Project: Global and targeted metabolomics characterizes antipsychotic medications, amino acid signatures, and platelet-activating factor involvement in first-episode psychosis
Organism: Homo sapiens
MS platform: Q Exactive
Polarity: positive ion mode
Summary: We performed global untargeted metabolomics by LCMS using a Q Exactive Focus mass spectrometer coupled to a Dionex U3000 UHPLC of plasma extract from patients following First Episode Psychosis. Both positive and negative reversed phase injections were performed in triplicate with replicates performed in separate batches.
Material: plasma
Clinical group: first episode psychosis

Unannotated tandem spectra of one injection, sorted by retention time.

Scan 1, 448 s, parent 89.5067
dominant (>40%): 56.965 | intermediate (10-40%): 72.937	55.935

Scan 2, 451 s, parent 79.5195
dominant (>40%): 56.965 | intermediate (10-40%): 53.003

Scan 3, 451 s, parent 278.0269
dominant (>40%): 250.006	231.995	56.965 | minor (<10%): 255.011	236.071	73.991

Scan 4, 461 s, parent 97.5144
dominant (>40%): 56.965 | intermediate (10-40%): 72.937	55.935 | minor (<10%): 90.948

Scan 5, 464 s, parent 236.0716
dominant (>40%): 56.965 | intermediate (10-40%): 231.995	55.935 | minor (<10%): 213.922	196.169	107.085	91.924	73.991

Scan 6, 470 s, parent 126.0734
dominant (>40%): 84.960	56.965 | intermediate (10-40%): 120.981	102.970	71.952

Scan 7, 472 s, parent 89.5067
dominant (>40%): 56.965 | intermediate (10-40%): 72.937	55.935

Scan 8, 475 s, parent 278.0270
dominant (>40%): 231.996	56.965 | intermediate (10-40%): 250.006	236.071 | minor (<10%): 273.021	255.012	73.991

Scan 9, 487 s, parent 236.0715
dominant (>40%): 56.965 | intermediate (10-40%): 231.995	91.925	55.935 | minor (<10%): 236.070	196.170	73.991

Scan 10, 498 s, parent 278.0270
dominant (>40%): 56.965 | intermediate (10-40%): 250.006	231.995 | minor (<10%): 255.011	236.071

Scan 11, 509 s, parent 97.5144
dominant (>40%): 56.965 | intermediate (10-40%): 72.937	55.935

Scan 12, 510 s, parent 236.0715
dominant (>40%): 56.965 | intermediate (10-40%): 231.996	55.935 | minor (<10%): 236.069	213.921	73.991

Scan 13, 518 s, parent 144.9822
dominant (>40%): 121.966	62.929 | intermediate (10-40%): 122.019	97.008	84.960	56.965 | minor (<10%): 102.970	88.076

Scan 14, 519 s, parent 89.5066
dominant (>40%): 56.965	55.935 | intermediate (10-40%): 72.937 | minor (<10%): 57.935

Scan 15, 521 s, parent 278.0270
dominant (>40%): 250.006	56.965 | intermediate (10-40%): 255.012	231.995 | minor (<10%): 236.070	73.992

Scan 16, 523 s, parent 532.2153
dominant (>40%): 56.965 | intermediate (10-40%): 445.157	213.969	195.959 | minor (<10%): 509.200	486.186	190.954	172.943

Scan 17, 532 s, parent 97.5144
dominant (>40%): 56.965 | intermediate (10-40%): 72.937	55.935 | minor (<10%): 90.948

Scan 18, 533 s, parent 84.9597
dominant (>40%): 56.965 | intermediate (10-40%): 84.960 | minor (<10%): 71.952

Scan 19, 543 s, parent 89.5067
dominant (>40%): 56.965	55.935 | intermediate (10-40%): 72.937 | minor (<10%): 57.935

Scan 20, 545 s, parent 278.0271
dominant (>40%): 250.006	231.995	56.965 | minor (<10%): 273.022	255.011	236.072

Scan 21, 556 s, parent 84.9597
dominant (>40%): 56.965 | intermediate (10-40%): 84.960 | minor (<10%): 71.952

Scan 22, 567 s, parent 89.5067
dominant (>40%): 56.965	55.935 | intermediate (10-40%): 72.937 | minor (<10%): 62.019	57.935

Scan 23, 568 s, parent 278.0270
dominant (>40%): 250.005	56.965 | intermediate (10-40%): 231.995 | minor (<10%): 255.011	236.071	91.924	73.991

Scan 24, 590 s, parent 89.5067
dominant (>40%): 56.965 | intermediate (10-40%): 72.937	57.935	55.935

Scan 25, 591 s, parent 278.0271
dominant (>40%): 250.006	231.995	56.965 | minor (<10%): 255.011	236.073	73.991

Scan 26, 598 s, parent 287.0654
dominant (>40%): 287.066 | intermediate (10-40%): 56.965 | minor (<10%): 140.919	118.972	102.041	90.923	77.969	58.065

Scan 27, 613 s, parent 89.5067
dominant (>40%): 56.965 | intermediate (10-40%): 72.937	57.935	55.935 | minor (<10%): 70.966

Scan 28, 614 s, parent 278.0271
dominant (>40%): 250.006	231.995	56.965 | intermediate (10-40%): 91.924	57.070 | minor (<10%): 255.010	236.072

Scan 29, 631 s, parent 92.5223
dominant (>40%): 59.931	52.019 | intermediate (10-40%): 62.929	61.928	60.958 | minor (<10%): 63.928	60.931	58.961	56.965

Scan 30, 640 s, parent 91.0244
dominant (>40%): 57.935	56.965 | intermediate (10-40%): 59.931 | minor (<10%): 79.255	62.177	52.305
